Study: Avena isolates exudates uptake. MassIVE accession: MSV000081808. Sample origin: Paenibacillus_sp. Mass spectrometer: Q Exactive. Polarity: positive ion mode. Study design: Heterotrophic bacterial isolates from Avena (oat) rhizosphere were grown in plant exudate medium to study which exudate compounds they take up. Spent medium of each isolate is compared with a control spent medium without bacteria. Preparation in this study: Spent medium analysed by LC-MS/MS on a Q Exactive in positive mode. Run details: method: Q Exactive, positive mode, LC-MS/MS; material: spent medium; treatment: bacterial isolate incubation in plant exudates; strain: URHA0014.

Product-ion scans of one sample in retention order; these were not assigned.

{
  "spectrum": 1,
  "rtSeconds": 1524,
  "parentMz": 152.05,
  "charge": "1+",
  "msms": [[58.0662, 19], [59.0740, 28], [88.1067, 6], [93.0883, 2], [149.0911, 2], [152.0476, 100]]
}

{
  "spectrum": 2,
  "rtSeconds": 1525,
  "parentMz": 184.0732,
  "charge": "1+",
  "msms": [[60.0818, 5], [86.0972, 52], [125.0004, 24], [184.0737, 100]]
}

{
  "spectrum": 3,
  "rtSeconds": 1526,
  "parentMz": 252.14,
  "msms": [[98.9849, 100], [104.1076, 62], [223.9772, 12], [241.9873, 28]]
}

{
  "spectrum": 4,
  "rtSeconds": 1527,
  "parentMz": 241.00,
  "msms": [[75.0282, 3], [75.0546, 2], [80.9066, 3], [142.9441, 3], [175.0373, 3], [213.9931, 36], [223.9773, 12], [232.0033, 19], [241.0037, 100]]
}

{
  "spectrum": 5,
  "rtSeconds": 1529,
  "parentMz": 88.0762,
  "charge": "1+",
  "msms": [[70.0661, 30], [72.0454, 6], [72.0817, 10], [88.0765, 100]]
}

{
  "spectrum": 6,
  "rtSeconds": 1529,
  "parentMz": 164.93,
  "msms": [[58.0417, 5], [62.9827, 15], [64.9759, 6], [67.8854, 6], [119.0195, 46], [124.0243, 8], [142.0352, 100], [164.9305, 88]]
}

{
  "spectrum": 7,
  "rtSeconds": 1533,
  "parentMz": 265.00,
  "msms": [[223.9776, 37], [241.9880, 100], [256.0035, 28]]
}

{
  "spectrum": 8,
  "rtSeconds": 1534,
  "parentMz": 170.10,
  "msms": [[72.0453, 42], [83.0862, 7], [89.0718, 100], [170.0968, 76]]
}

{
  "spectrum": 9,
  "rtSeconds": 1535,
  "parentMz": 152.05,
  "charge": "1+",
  "msms": [[52.0290, 1], [58.0662, 20], [59.0740, 25], [61.0107, 1], [88.1067, 2], [134.0593, 2], [152.0477, 100]]
}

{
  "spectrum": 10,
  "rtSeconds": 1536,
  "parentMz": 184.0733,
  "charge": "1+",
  "msms": [[60.0819, 8], [67.0006, 4], [86.0975, 40], [125.0003, 20], [184.0741, 100]]
}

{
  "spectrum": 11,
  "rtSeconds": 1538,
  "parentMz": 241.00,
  "msms": [[54.0198, 8], [205.8241, 11], [213.9935, 100], [223.9776, 24], [232.0041, 87]]
}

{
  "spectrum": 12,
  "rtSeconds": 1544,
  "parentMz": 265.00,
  "msms": [[223.9773, 34], [241.9879, 100], [256.0036, 25], [265.0038, 72]]
}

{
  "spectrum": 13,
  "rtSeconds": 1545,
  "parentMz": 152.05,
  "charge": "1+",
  "msms": [[58.0662, 18], [59.0740, 27], [65.0924, 1], [75.8834, 1], [86.9071, 1], [88.1065, 1], [152.0476, 100]]
}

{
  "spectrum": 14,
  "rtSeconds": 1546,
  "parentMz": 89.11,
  "msms": [[70.0661, 59], [71.0695, 8], [72.0453, 67], [72.0817, 100]]
}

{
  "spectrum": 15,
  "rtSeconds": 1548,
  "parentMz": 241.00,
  "msms": [[55.8931, 2], [213.9934, 22], [223.9776, 10], [232.0038, 14], [241.0039, 100]]
}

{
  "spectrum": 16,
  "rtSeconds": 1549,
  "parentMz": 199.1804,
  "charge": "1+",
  "msms": [[50.9286, 2], [69.0708, 20], [74.0974, 100], [83.0861, 3], [95.0609, 3], [100.0766, 28], [111.1175, 29], [171.1648, 3], [175.9857, 5], [199.1810, 41]]
}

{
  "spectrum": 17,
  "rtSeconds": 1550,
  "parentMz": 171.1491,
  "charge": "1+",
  "msms": [[72.0453, 47], [83.0864, 11], [89.0717, 88], [171.1497, 100]]
}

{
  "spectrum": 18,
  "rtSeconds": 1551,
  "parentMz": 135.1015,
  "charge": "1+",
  "msms": [[53.7348, 43], [56.0438, 42], [56.5064, 50], [58.4612, 41], [58.6257, 38], [73.0657, 100]]
}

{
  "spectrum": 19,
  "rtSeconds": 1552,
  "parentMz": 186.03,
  "msms": [[58.9100, 5], [88.0223, 100], [128.9539, 12], [130.9397, 6], [151.8829, 7], [163.0184, 78], [181.0293, 47]]
}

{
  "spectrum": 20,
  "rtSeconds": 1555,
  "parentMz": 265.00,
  "msms": [[223.9775, 36], [241.9878, 100], [256.0034, 30], [265.0040, 87]]
}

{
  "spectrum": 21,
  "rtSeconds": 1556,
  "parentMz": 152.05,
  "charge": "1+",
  "msms": [[58.0662, 18], [59.0740, 30], [82.0462, 1], [88.1067, 2], [152.0476, 100]]
}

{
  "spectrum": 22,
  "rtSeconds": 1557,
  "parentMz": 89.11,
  "msms": [[70.0661, 63], [71.0695, 4], [72.0453, 50], [72.0817, 100]]
}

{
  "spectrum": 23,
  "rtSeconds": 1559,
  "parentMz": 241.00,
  "msms": [[72.9142, 2], [213.9931, 21], [223.9778, 13], [232.0027, 17], [241.0039, 100]]
}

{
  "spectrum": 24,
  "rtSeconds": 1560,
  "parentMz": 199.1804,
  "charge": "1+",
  "msms": [[69.0708, 18], [74.0973, 100], [83.0862, 4], [95.0606, 2], [100.0765, 32], [111.1171, 20], [175.9855, 11], [199.1814, 37]]
}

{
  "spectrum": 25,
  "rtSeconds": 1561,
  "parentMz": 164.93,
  "msms": [[54.0504, 5], [62.9828, 12], [100.0539, 6], [119.0194, 48], [142.0352, 92], [164.9307, 100]]
}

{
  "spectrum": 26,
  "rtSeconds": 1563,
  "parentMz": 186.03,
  "msms": [[83.0865, 7], [88.0224, 100], [128.9540, 7], [155.1470, 6], [163.0186, 86], [181.0287, 61]]
}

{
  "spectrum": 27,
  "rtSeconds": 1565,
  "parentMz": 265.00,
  "msms": [[196.9659, 2], [223.9773, 34], [241.9877, 100], [256.0032, 27], [265.0039, 74]]
}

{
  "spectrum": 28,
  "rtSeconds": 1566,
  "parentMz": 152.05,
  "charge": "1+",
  "msms": [[58.0662, 23], [59.0740, 29], [88.1069, 2], [89.9950, 2], [116.9158, 2], [152.0477, 100]]
}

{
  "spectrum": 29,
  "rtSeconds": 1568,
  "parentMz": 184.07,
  "msms": [[60.0818, 6], [86.0974, 26], [125.0004, 20], [142.1608, 4], [184.0738, 100]]
}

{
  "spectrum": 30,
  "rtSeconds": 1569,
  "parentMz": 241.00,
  "msms": [[150.8227, 2], [213.9927, 21], [223.9772, 12], [232.0033, 16], [241.0040, 100]]
}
